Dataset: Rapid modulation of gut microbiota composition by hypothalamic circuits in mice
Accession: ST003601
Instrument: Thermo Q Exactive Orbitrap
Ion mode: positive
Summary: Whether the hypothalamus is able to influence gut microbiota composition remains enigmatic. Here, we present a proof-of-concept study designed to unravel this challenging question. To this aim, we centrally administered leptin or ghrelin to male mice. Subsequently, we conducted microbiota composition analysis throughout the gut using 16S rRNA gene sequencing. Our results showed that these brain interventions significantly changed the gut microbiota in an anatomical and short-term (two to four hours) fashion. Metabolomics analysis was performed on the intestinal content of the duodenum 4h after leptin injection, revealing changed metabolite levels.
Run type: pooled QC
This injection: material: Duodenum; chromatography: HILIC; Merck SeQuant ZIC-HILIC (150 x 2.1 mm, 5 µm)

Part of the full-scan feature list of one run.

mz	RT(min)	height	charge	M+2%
75.0917	23.57	8.5e4	-	-
114.0987	23.63	6.4e4	-	-
114.0733	23.63	3.8e4	-	-
199.0012	23.79	1.8e5	-	-
200.9966	23.79	6.9e4	-	-
183.0099	23.79	3.2e4	-	-
184.9855	23.84	3.8e5	1	40
226.0119	23.84	1.6e5	-	-
139.9878	23.84	1.5e5	-	-
181.0144	23.84	7.1e4	-	-
203.9711	23.84	5.1e4	-	-
141.9833	24.00	5.9e4	-	-
228.0074	24.17	5.4e4	-	-
215.9837	24.17	5.1e4	-	-
144.9821	24.22	1.2e6	-	-
81.0424	24.22	1.0e5	-	-
243.0020	24.22	6.6e4	-	-
76.0393	24.38	1.1e6	1	-
138.1157	24.38	3.2e4	-	-
104.0706	24.44	7.9e5	-	-
133.0317	24.44	8.4e4	-	-
114.0335	24.44	5.6e4	-	-
231.1701	24.44	4.3e4	-	-
131.5335	24.44	3.2e4	-	-
74.0965	24.49	1.7e6	-	-
84.0574	24.49	4.1e5	-	-
83.0399	24.49	1.6e5	-	-
141.1134	24.54	4.4e5	-	-
201.9756	24.54	1.2e5	-	-
225.2072	24.54	1.1e5	-	-
114.0628	24.60	1.6e5	-	-
83.0802	24.60	1.4e5	-	-
195.9934	24.60	6.0e4	-	-
61.0399	24.76	2.6e5	-	-
83.0407	24.87	1.3e5	-	-
82.0527	24.87	5.8e4	-	-
104.0706	24.92	8.9e5	-	-
76.0393	25.03	1.7e6	1	-
150.0583	25.03	1.3e6	-	-
122.0844	25.03	9.2e5	-	-
79.9897	25.03	6.4e5	-	-
156.0720	25.03	3.2e5	-	-
94.0620	25.03	1.3e5	-	-
133.0317	25.03	9.9e4	-	-
117.0658	25.03	5.7e4	-	-
79.0430	25.03	5.5e4	-	-
267.9623	25.03	4.9e4	-	-
180.0875	25.03	4.6e4	-	-
129.1046	25.03	4.1e4	-	-
230.1861	25.03	3.3e4	-	-
83.0398	25.08	1.7e5	-	-
65.0193	25.08	8.3e4	-	-
250.9723	25.14	4.0e4	-	-
91.0520	25.19	7.4e4	-	-
155.9738	25.19	3.4e4	-	-
79.9898	25.24	5.5e5	-	-
81.0642	25.24	4.5e4	-	-
230.2112	25.24	3.9e4	-	-
74.0965	25.30	1.4e6	-	-
104.0706	25.30	1.4e6	-	-
182.9851	25.30	1.2e6	1	-
123.0552	25.30	7.0e5	-	-
76.0758	25.30	1.8e5	-	-
141.9581	25.30	8.1e4	-	-
190.1073	25.30	3.7e4	-	-
171.9929	25.30	3.2e4	-	-
138.0428	25.40	3.6e4	-	-
226.9360	25.46	5.3e4	-	-
257.9336	25.46	4.0e4	-	-
241.0016	25.51	1.5e5	-	-
74.0601	25.62	5.3e5	-	-
224.0115	25.62	1.5e5	-	-
114.0628	25.62	1.2e5	-	-
201.9908	25.62	8.4e4	-	-
178.1226	25.62	6.6e4	-	-
192.1018	25.62	3.4e4	-	-
72.0808	25.67	3.9e5	-	-
60.0447	25.67	2.0e5	-	-
240.9435	25.67	5.2e4	-	-
218.9810	25.67	4.3e4	-	-
90.0941	25.67	3.8e4	-	-
191.9620	25.67	3.3e4	-	-
189.1233	25.73	1.6e5	-	-
175.1075	25.73	1.2e5	-	-
118.0662	25.73	9.8e4	-	-
217.1545	25.73	6.2e4	-	-
213.1232	25.73	5.6e4	-	-
231.1702	25.73	5.1e4	-	-
292.2268	25.73	5.0e4	-	-
227.1388	25.73	5.0e4	-	-
123.0997	25.73	4.9e4	-	-
121.0841	25.73	4.7e4	-	-
192.0766	25.73	4.7e4	-	-
241.1543	25.73	3.6e4	-	-
202.1801	25.73	3.2e4	-	-
114.0621	25.78	1.4e5	-	-
83.0808	25.83	1.4e5	-	-
90.0549	25.89	1.7e6	-	-
74.0964	25.94	1.2e6	-	-
83.0404	25.99	1.3e5	-	-
81.0258	25.99	4.4e4	-	-
114.0997	25.99	3.5e4	-	-
74.0601	26.10	4.0e5	-	-
74.0964	26.26	1.1e6	-	-
199.9752	26.26	2.7e5	-	-
83.0395	26.26	1.5e5	-	-
82.0526	26.26	6.1e4	-	-
104.0705	26.32	7.9e5	-	-
84.0574	26.32	5.4e5	-	-
74.0601	26.32	4.2e5	-	-
213.9827	26.32	2.3e5	-	-
277.9216	26.32	1.1e5	-	-
180.9897	26.32	8.4e4	-	-
293.8955	26.32	7.4e4	-	-
138.9953	26.32	7.3e4	-	-
199.9171	26.32	4.8e4	-	-
79.9897	26.37	5.8e5	-	-
94.0525	26.37	4.5e5	-	-
250.9027	26.37	8.2e4	-	-
95.0634	26.37	5.2e4	-	-
180.0217	26.37	3.4e4	-	-
104.0705	26.48	8.4e5	-	-
266.8766	26.48	4.8e4	-	-
83.0804	26.53	1.7e5	-	-
123.0552	26.58	6.4e5	-	-
83.0578	26.58	4.2e5	-	-
108.0575	26.58	1.1e5	-	-
211.9518	26.58	5.2e4	-	-
110.0599	26.69	7.5e4	-	-
90.0941	26.69	3.7e4	-	-
257.9336	26.69	3.7e4	-	-
179.1178	26.69	3.4e4	-	-
107.9668	26.75	1.7e6	-	-
74.0601	26.75	4.2e5	-	-
192.9444	26.75	4.0e5	-	-
88.0393	26.75	3.3e5	-	-
82.0525	26.75	6.7e4	-	-
224.8921	26.75	4.2e4	-	-
348.0698	26.75	3.9e4	-	-
76.0393	26.80	1.1e6	-	-
152.0540	26.80	3.4e4	-	-
60.0447	26.85	2.5e5	-	-
81.0492	26.91	3.9e4	-	-
79.9898	26.96	5.1e5	-	-
81.0648	27.01	5.0e4	-	-
61.0399	27.07	2.8e5	-	-
223.9882	27.07	1.3e5	-	-
232.9115	27.07	9.7e4	-	-
215.9793	27.07	6.7e4	-	-
84.0807	27.12	1.1e6	-	-
76.0393	27.12	5.8e5	-	-
84.0574	27.12	5.1e5	-	-
102.0913	27.12	4.1e5	-	-
114.0622	27.12	1.3e5	-	-
83.0808	27.22	1.8e5	-	-
181.8992	27.28	7.1e4	-	-
247.8468	27.28	5.0e4	-	-
104.0706	27.39	1.1e6	-	-
66.0340	27.39	2.5e5	-	-
110.0599	27.39	8.2e4	-	-
148.9933	27.44	7.9e5	1	-
115.0695	27.44	7.0e5	-	-
94.0525	27.44	5.8e5	-	-
61.0399	27.44	3.6e5	-	-
208.9183	27.44	1.9e5	-	-
165.9254	27.44	1.8e5	-	-
230.9148	27.44	1.7e5	-	-
83.0798	27.44	1.5e5	-	-
106.0525	27.44	1.1e5	-	-
167.9224	27.44	6.2e4	-	-
85.0761	27.44	4.3e4	-	-
158.1539	27.44	3.5e4	-	-
223.8838	27.44	3.4e4	-	-
132.1068	27.44	3.4e4	-	-
84.0807	27.49	1.5e6	-	-
84.0574	27.49	7.4e5	-	-
102.0913	27.49	5.3e5	-	-
110.0200	27.49	1.9e5	-	-
172.9562	27.49	1.9e5	-	-
189.8882	27.49	5.5e4	-	-
249.8438	27.49	4.2e4	-	-
168.1131	27.54	3.2e4	-	-
110.0598	27.60	6.5e4	-	-
104.0706	27.65	1.2e6	-	-
74.0965	27.65	9.8e5	-	-
76.0394	27.65	8.3e5	-	-
74.0601	27.65	5.2e5	-	-
72.0809	27.65	5.0e5	-	-
96.0637	27.65	4.9e5	-	-
83.0800	27.65	2.0e5	-	-
164.9673	27.65	5.1e4	-	-
158.0811	27.65	3.6e4	-	-
82.0527	27.70	7.5e4	-	-
225.9594	27.76	9.0e4	-	-
81.0642	27.76	6.2e4	-	-
61.0399	27.81	4.3e5	-	-
83.0736	27.81	4.4e4	-	-
212.1028	27.81	3.5e4	-	-
123.0552	27.86	7.6e5	-	-
83.0403	27.86	2.7e5	-	-
114.0623	27.86	1.1e5	-	-
84.0442	27.86	7.7e4	-	-
97.0634	27.86	4.4e4	-	-
83.0471	27.86	3.9e4	-	-
307.8024	27.86	3.5e4	-	-
83.0677	27.92	4.2e4	-	-
200.1394	27.92	3.6e4	-	-
142.0975	27.92	3.5e4	-	-
169.1335	27.92	3.4e4	-	-
81.0426	28.02	1.6e5	-	-
138.1157	28.02	3.3e4	-	-
84.0574	28.08	7.8e5	-	-
76.0394	28.08	6.6e5	-	-
94.0525	28.08	6.0e5	-	-
114.0629	28.08	1.2e5	-	-
96.0574	28.08	7.7e4	-	-
134.0447	28.08	3.8e4	-	-
149.0710	28.08	3.3e4	-	-
137.0458	28.13	1.4e6	-	-
83.0580	28.13	7.1e5	-	-
440.3368	28.13	8.5e4	-	-
425.3371	28.13	6.8e4	-	-
227.9563	28.13	5.4e4	-	-
72.0809	28.18	4.9e5	-	-
110.0599	28.24	5.6e4	-	-
210.1236	28.24	3.6e4	-	-
74.0965	28.29	8.4e5	-	-
60.0447	28.29	6.4e5	-	-
108.0682	28.29	6.4e5	-	-
115.0695	28.29	6.3e5	-	-
186.9299	28.29	1.2e5	-	-
114.0705	28.29	9.3e4	-	-
324.2893	28.29	7.2e4	-	-
174.9533	28.29	6.6e4	-	-
83.0753	28.29	4.4e4	-	-
228.1705	28.29	3.4e4	-	-
192.0766	28.29	3.3e4	-	-
159.1128	28.29	3.2e4	-	-
186.1237	28.29	3.2e4	-	-
61.0399	28.35	4.1e5	-	-
60.0811	28.35	3.7e5	-	-
84.0442	28.35	1.2e5	-	-
406.2946	28.35	5.1e4	-	-
372.2892	28.35	4.1e4	-	-
83.0395	28.40	1.9e5	-	-
74.0601	28.45	3.6e5	-	-
95.0572	28.45	7.0e4	-	-
154.0609	28.45	3.3e4	-	-
60.0447	28.51	7.3e5	-	-
83.0476	28.51	4.3e4	-	-
83.0804	28.56	3.0e5	-	-
81.0428	28.56	1.9e5	-	-
114.0629	28.56	1.4e5	-	-
220.9773	28.56	5.6e4	-	-
90.0884	28.56	5.6e4	-	-
635.5431	28.56	3.3e4	-	-
138.0549	28.67	3.4e4	-	-
115.0695	28.72	5.9e5	-	-
82.0527	28.72	9.0e4	-	-
122.0600	28.72	5.9e4	-	-
786.5986	28.72	4.3e4	-	-
72.0808	28.78	5.4e5	-	-
84.0442	28.78	1.4e5	-	-
256.2632	28.78	6.0e4	-	-
116.0706	28.83	1.7e6	-	-
102.0913	28.83	1.1e6	1	-
104.0705	28.83	8.6e5	-	-
82.0481	28.83	8.1e5	-	-
60.0447	28.83	8.0e5	-	-
123.0552	28.83	7.3e5	-	-
108.0682	28.83	6.7e5	-	-
115.0698	28.83	5.9e5	-	-
62.0603	28.83	4.1e5	-	-
184.9329	28.83	1.5e5	-	-
101.0709	28.83	8.1e4	-	-
113.0344	28.83	8.1e4	-	-
83.0686	28.83	7.9e4	-	-
114.0704	28.83	7.7e4	-	-
198.9066	28.83	5.3e4	-	-
81.0484	28.83	5.3e4	-	-
196.9097	28.83	4.8e4	-	-
400.3204	28.88	6.4e4	-	-
83.0724	28.88	4.8e4	-	-
782.5663	28.88	3.5e4	-	-
212.1392	28.88	3.4e4	-	-
83.0396	28.93	2.8e5	-	-
116.0706	28.99	1.7e6	-	-
60.0447	28.99	8.0e5	-	-
76.0393	28.99	5.6e5	-	-
72.0808	28.99	5.0e5	-	-
84.0610	28.99	4.8e4	-	-
759.5707	28.99	3.3e4	-	-
130.0499	29.04	4.3e5	-	-
156.0654	29.04	3.4e4	-	-
186.0873	29.10	3.5e4	-	-
102.0913	29.15	1.2e6	-	-
83.0402	29.15	3.4e5	-	-
171.0763	29.15	5.6e4	-	-
110.0599	29.15	4.9e4	-	-
84.0782	29.15	4.5e4	-	-
84.0574	29.20	9.9e5	1	-
300.2893	29.20	5.4e4	-	-
167.0563	29.20	3.3e4	-	-
61.0399	29.26	5.2e5	-	-
83.0394	29.26	2.2e5	-	-
369.3510	29.26	7.8e4	1	-
83.0689	29.26	7.7e4	-	-
355.2834	29.26	4.6e4	-	-
83.0728	29.26	3.8e4	-	-
79.9898	29.31	4.1e5	-	-
83.0804	29.31	3.7e5	-	-
84.0442	29.31	1.4e5	-	-
83.0714	29.31	6.5e4	-	-
280.2631	29.31	5.4e4	-	-
172.0967	29.31	3.5e4	-	-
154.0862	29.31	3.4e4	-	-
105.0425	29.36	1.1e6	-	-
83.0583	29.36	7.9e5	-	-
82.0481	29.47	7.3e5	-	-
83.0451	29.47	3.2e4	-	-
116.0706	29.52	1.7e6	-	-
61.0399	29.52	4.8e5	-	-
79.9898	29.52	4.5e5	-	-
62.0603	29.52	3.5e5	-	-
82.0527	29.52	8.0e4	-	-
409.3140	29.52	6.9e4	-	-
758.5676	29.52	6.3e4	-	-
76.0393	29.57	5.6e5	-	-
83.0804	29.63	2.6e5	-	-
90.0943	29.63	4.5e4	-	-
82.0481	29.68	7.7e5	-	-
115.0699	29.68	4.3e5	-	-
114.0703	29.68	7.3e4	-	-
60.0810	29.84	3.6e5	-	-
76.0393	29.90	5.4e5	-	-
66.0340	29.90	1.9e5	-	-
81.0647	29.90	4.7e4	-	-
114.0621	29.95	7.3e4	-	-
81.0259	29.95	4.3e4	-	-
114.0699	30.01	7.3e4	-	-
82.0481	30.06	7.6e5	-	-
96.0637	30.06	4.6e5	-	-
74.0965	30.12	8.4e5	-	-
62.0603	30.12	3.8e5	-	-
60.0810	30.12	3.6e5	-	-
114.0704	30.12	7.7e4	-	-
95.0635	30.12	5.5e4	-	-
137.0458	30.22	1.1e6	-	-
94.0525	30.22	4.7e5	-	-
90.0943	30.22	4.9e4	-	-
130.1590	30.28	7.9e5	-	-
104.0706	30.28	7.6e5	-	-
88.0757	30.28	5.7e5	-	-
83.0810	30.28	1.5e5	-	-
123.0993	30.28	4.2e4	-	-
182.1386	30.33	3.4e4	-	-
114.0720	30.33	3.3e4	-	-
84.0574	30.49	4.9e5	-	-
79.9898	30.49	4.4e5	-	-
94.0525	30.60	4.6e5	-	-
110.0599	30.60	5.2e4	-	-
96.0637	30.66	4.2e5	-	-
61.0399	30.66	2.9e5	-	-
81.0473	30.66	1.2e5	-	-
123.0995	30.66	4.2e4	-	-
108.0682	30.71	6.2e5	-	-
83.0581	30.71	4.2e5	-	-
83.0802	30.71	1.7e5	-	-
84.0574	30.87	5.0e5	-	-
82.0526	30.93	6.9e4	-	-
130.1590	31.04	8.4e5	-	-
104.0706	31.04	6.3e5	-	-
83.0402	31.04	1.7e5	-	-
148.0426	31.04	7.6e4	-	-
76.0394	31.09	4.9e5	-	-
60.0811	31.09	3.6e5	-	-
110.0599	31.09	4.9e4	-	-
130.1590	31.30	9.0e5	-	-
82.0481	31.30	6.9e5	-	-
83.0805	31.30	1.7e5	-	-
64.0160	31.36	8.7e5	-	-
130.1590	31.57	9.7e5	-	-
72.0808	31.57	6.2e5	-	-
79.9898	31.57	4.0e5	-	-
60.0811	31.57	3.7e5	-	-
114.0620	31.57	7.9e4	-	-
123.0995	31.57	5.1e4	-	-
108.0682	31.63	5.8e5	-	-
123.0553	31.63	5.0e5	-	-
81.0250	31.68	4.9e4	-	-
105.0425	31.84	8.6e5	-	-
94.0526	31.90	4.4e5	-	-
115.0695	31.90	4.3e5	-	-
83.0580	31.90	3.8e5	-	-
103.9551	31.95	8.2e4	-	-
82.0526	31.95	6.8e4	-	-
137.0458	32.01	9.3e5	-	-
82.0481	32.01	7.1e5	-	-
104.0706	32.01	6.5e5	-	-
96.0637	32.01	4.4e5	-	-
